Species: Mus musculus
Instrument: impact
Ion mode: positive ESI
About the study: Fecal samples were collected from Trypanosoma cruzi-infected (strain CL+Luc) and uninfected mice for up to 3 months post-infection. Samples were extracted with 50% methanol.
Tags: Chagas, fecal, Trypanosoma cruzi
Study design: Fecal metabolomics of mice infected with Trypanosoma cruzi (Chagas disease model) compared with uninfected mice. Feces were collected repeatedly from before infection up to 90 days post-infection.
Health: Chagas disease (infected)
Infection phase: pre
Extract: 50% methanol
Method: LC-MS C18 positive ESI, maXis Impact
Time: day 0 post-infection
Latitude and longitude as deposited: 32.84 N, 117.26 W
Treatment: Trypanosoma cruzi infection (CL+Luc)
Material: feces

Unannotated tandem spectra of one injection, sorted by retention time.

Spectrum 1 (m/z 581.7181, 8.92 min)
581.7166 [999]
563.3754 [60]
506.3397 [58]
505.3334 [88]
448.2991 [58]
447.2928 [189]
389.2527 [112]
363.1975 [58]
313.1981 [63]
305.1603 [54]
299.1411 [221]
175.1381 [65]
133.0898 [51]
117.0959 [107]

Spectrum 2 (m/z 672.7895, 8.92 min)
670.9602 [788]
670.4561 [999]
669.9482 [194]
669.4429 [269]
621.4200 [49]
447.2865 [68]
433.2784 [47]
177.1170 [57]
175.1354 [114]
133.0896 [130]
117.0955 [134]
115.0790 [50]
99.0852 [50]
89.0641 [46]

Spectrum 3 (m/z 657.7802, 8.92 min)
655.0958 [371]
654.7584 [422]
653.4105 [367]
505.3376 [539]
447.2945 [500]
233.1773 [497]
175.1353 [912]
144.0811 [524]
133.0901 [999]
117.0958 [997]
115.0800 [634]
99.0846 [458]
89.0647 [489]
87.0495 [466]

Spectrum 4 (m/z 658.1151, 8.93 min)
655.4232 [316]
563.3739 [371]
505.3293 [284]
447.2845 [410]
389.2524 [450]
233.1769 [320]
177.1162 [400]
175.1372 [565]
157.1252 [370]
144.0806 [248]
133.0903 [682]
117.0955 [999]
115.0798 [429]
89.0649 [388]

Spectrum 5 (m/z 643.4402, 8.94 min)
640.4172 [659]
640.0840 [466]
563.3792 [310]
521.3364 [337]
505.3308 [392]
447.2931 [366]
377.2209 [326]
177.1156 [384]
175.1370 [852]
133.0903 [915]
117.0946 [999]
115.0805 [355]
99.0844 [412]
89.0639 [560]

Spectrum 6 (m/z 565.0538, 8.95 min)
563.3796 [543]
551.3430 [420]
505.3333 [568]
448.2990 [266]
447.2935 [999]
389.2517 [652]
377.2118 [401]
331.2137 [282]
319.1760 [271]
313.1978 [391]
255.1573 [269]
175.1341 [311]
133.0896 [278]
117.0962 [788]

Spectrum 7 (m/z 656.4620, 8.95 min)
654.7488 [413]
654.0885 [414]
563.3792 [695]
505.3307 [473]
447.2932 [698]
389.2490 [570]
233.1772 [489]
177.1144 [431]
175.1358 [683]
157.1252 [451]
133.0901 [922]
117.0947 [999]
115.0797 [604]
99.0850 [464]

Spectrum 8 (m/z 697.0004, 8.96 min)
679.4589 [374]
621.4169 [528]
563.3754 [542]
505.3359 [832]
447.2931 [863]
389.2522 [844]
331.2123 [329]
313.1996 [327]
233.1778 [525]
186.1281 [249]
175.1365 [727]
157.1250 [353]
157.1098 [290]
117.0953 [999]

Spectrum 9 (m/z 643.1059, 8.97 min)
640.4133 [374]
640.0786 [321]
505.3348 [521]
495.2773 [321]
447.2924 [727]
437.2342 [349]
389.2520 [654]
177.1168 [326]
175.1353 [799]
157.1246 [333]
133.0908 [568]
117.0945 [999]
115.0804 [355]
89.0658 [450]

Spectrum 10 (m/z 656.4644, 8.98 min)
654.7565 [599]
654.4232 [886]
654.0890 [445]
621.4178 [488]
597.3513 [453]
563.3752 [545]
505.3345 [786]
447.2915 [999]
389.2511 [769]
175.1355 [568]
157.1277 [474]
133.0902 [636]
117.0963 [953]
115.0795 [465]

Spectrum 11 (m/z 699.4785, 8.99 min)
699.4780 [999]
679.4597 [35]
621.4161 [52]
563.3757 [59]
506.3383 [24]
505.3340 [75]
447.2927 [96]
389.2516 [71]
331.2096 [32]
313.1994 [27]
233.1771 [28]
186.1265 [29]
175.1365 [52]
117.0950 [69]

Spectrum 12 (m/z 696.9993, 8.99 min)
679.4589 [463]
621.4189 [564]
563.3773 [711]
505.3341 [879]
447.2946 [999]
389.2521 [886]
331.2109 [388]
313.1996 [278]
233.1769 [459]
186.1267 [338]
175.1362 [807]
157.1242 [400]
157.1100 [289]
117.0949 [903]

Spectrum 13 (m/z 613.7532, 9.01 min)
611.8923 [700]
611.3871 [999]
611.0645 [253]
610.7329 [300]
505.3351 [232]
463.2866 [232]
447.2927 [258]
377.2160 [216]
177.1171 [246]
175.1353 [362]
133.0907 [309]
117.0949 [600]
115.0800 [248]
99.0849 [375]

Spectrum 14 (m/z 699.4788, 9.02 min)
699.4796 [999]
679.4603 [36]
621.4198 [47]
563.3783 [58]
506.3391 [29]
505.3342 [86]
447.2936 [99]
389.2521 [78]
331.2102 [30]
233.1782 [26]
186.1275 [31]
175.1368 [58]
157.1253 [29]
117.0959 [77]

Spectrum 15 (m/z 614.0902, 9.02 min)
612.3961 [302]
611.8936 [455]
611.3878 [999]
563.3745 [352]
505.3322 [476]
447.2881 [435]
389.2497 [514]
349.1860 [270]
177.1173 [308]
175.1362 [578]
157.1259 [373]
133.0902 [583]
117.0962 [638]
99.0863 [365]

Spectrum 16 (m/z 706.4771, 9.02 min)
703.7947 [304]
703.4556 [277]
703.1208 [339]
670.4568 [364]
233.1764 [472]
177.1165 [481]
175.1366 [686]
166.0946 [282]
157.1258 [405]
133.0904 [692]
117.0952 [999]
115.0798 [406]
99.0859 [324]
89.0661 [328]

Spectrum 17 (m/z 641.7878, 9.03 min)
640.0833 [752]
639.7462 [999]
639.4145 [982]
621.4233 [372]
611.3644 [377]
563.3773 [283]
505.3350 [491]
447.2923 [443]
389.2524 [643]
331.2115 [285]
313.1997 [275]
175.1368 [602]
133.0899 [315]
117.0956 [477]

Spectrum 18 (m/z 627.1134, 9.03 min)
625.3997 [264]
563.3744 [210]
505.3307 [262]
447.2962 [292]
393.2103 [214]
389.2529 [277]
356.0717 [232]
355.0729 [999]
299.0633 [436]
285.0132 [278]
225.0465 [203]
223.0666 [403]
175.1372 [254]
117.0952 [463]

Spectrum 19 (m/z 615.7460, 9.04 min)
615.7429 [999]
581.3513 [59]
563.3780 [99]
505.3362 [139]
447.2915 [155]
389.2537 [121]
349.1854 [58]
313.2008 [59]
233.1786 [51]
177.1167 [60]
175.1373 [81]
133.0900 [64]
117.0959 [131]
99.0850 [47]

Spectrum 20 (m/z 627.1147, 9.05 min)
625.3932 [312]
625.0765 [450]
624.7385 [456]
621.4202 [260]
505.3310 [274]
447.2948 [402]
393.2132 [286]
389.2536 [303]
356.0754 [314]
355.0729 [999]
299.0662 [489]
285.0133 [325]
223.0672 [528]
117.0956 [377]

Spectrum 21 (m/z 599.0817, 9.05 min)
596.3920 [500]
595.3701 [519]
563.3754 [503]
505.3379 [515]
447.2957 [782]
389.2558 [593]
313.2005 [506]
305.1594 [370]
233.1791 [372]
175.1378 [854]
157.1262 [448]
133.0909 [544]
117.0958 [999]
115.0784 [388]

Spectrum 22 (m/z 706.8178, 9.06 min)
703.4561 [353]
623.4031 [358]
447.2961 [406]
389.2503 [365]
233.1799 [403]
177.1173 [502]
175.1364 [660]
157.1284 [488]
144.0818 [370]
133.0900 [904]
117.0951 [999]
115.0812 [490]
99.0856 [789]
89.0660 [351]

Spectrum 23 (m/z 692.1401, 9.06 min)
689.1142 [289]
688.7835 [354]
621.4188 [298]
563.3768 [345]
505.3376 [358]
447.2934 [438]
389.2530 [414]
233.1784 [317]
177.1165 [313]
175.1371 [640]
133.0905 [526]
117.0957 [999]
115.0799 [335]
99.0849 [333]

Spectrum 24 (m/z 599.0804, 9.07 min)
596.0605 [301]
595.3701 [454]
563.3779 [383]
505.3340 [707]
479.2858 [330]
447.2941 [999]
389.2516 [838]
363.2025 [347]
331.2099 [434]
233.1797 [316]
175.1371 [625]
133.0905 [561]
117.0952 [889]
89.0655 [358]

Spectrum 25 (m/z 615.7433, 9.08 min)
615.7422 [999]
563.3769 [97]
505.3321 [157]
476.2999 [65]
465.2675 [54]
447.2885 [170]
407.2265 [60]
389.2498 [155]
371.2434 [58]
349.1848 [84]
331.2132 [55]
313.2025 [66]
175.1370 [84]
117.0957 [143]

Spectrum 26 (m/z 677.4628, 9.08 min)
674.4408 [355]
674.1024 [372]
623.4034 [349]
449.2729 [322]
233.1802 [417]
177.1171 [506]
175.1372 [703]
157.1262 [517]
133.0896 [915]
117.0955 [999]
115.0788 [342]
99.0863 [377]
89.0652 [675]
87.0498 [483]

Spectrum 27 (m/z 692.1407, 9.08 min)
688.7844 [465]
621.4199 [405]
563.3771 [411]
505.3349 [477]
447.2921 [487]
389.2534 [585]
177.1166 [410]
175.1374 [946]
157.1262 [511]
133.0909 [654]
117.0952 [999]
115.0797 [463]
99.0854 [371]
89.0650 [373]

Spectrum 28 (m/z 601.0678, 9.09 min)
601.0654 [999]
595.3641 [70]
563.3815 [83]
505.3376 [100]
447.2941 [112]
425.2652 [51]
421.2428 [47]
389.2556 [134]
331.2082 [60]
313.2002 [57]
305.1594 [59]
175.1365 [77]
133.0898 [48]
117.0956 [113]

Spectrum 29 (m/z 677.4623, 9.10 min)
674.4422 [428]
609.3781 [347]
563.3812 [325]
447.2902 [385]
405.2413 [305]
233.1775 [372]
177.1157 [430]
175.1367 [603]
157.1262 [401]
133.0899 [566]
117.0960 [999]
99.0853 [479]
89.0647 [469]
87.0496 [412]

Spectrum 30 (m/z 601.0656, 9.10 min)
601.0645 [999]
595.3666 [66]
563.3776 [71]
537.3248 [51]
505.3350 [101]
447.2948 [149]
425.2644 [45]
421.2414 [51]
389.2534 [151]
371.2387 [44]
331.2124 [51]
305.1602 [45]
175.1362 [73]
117.0952 [99]
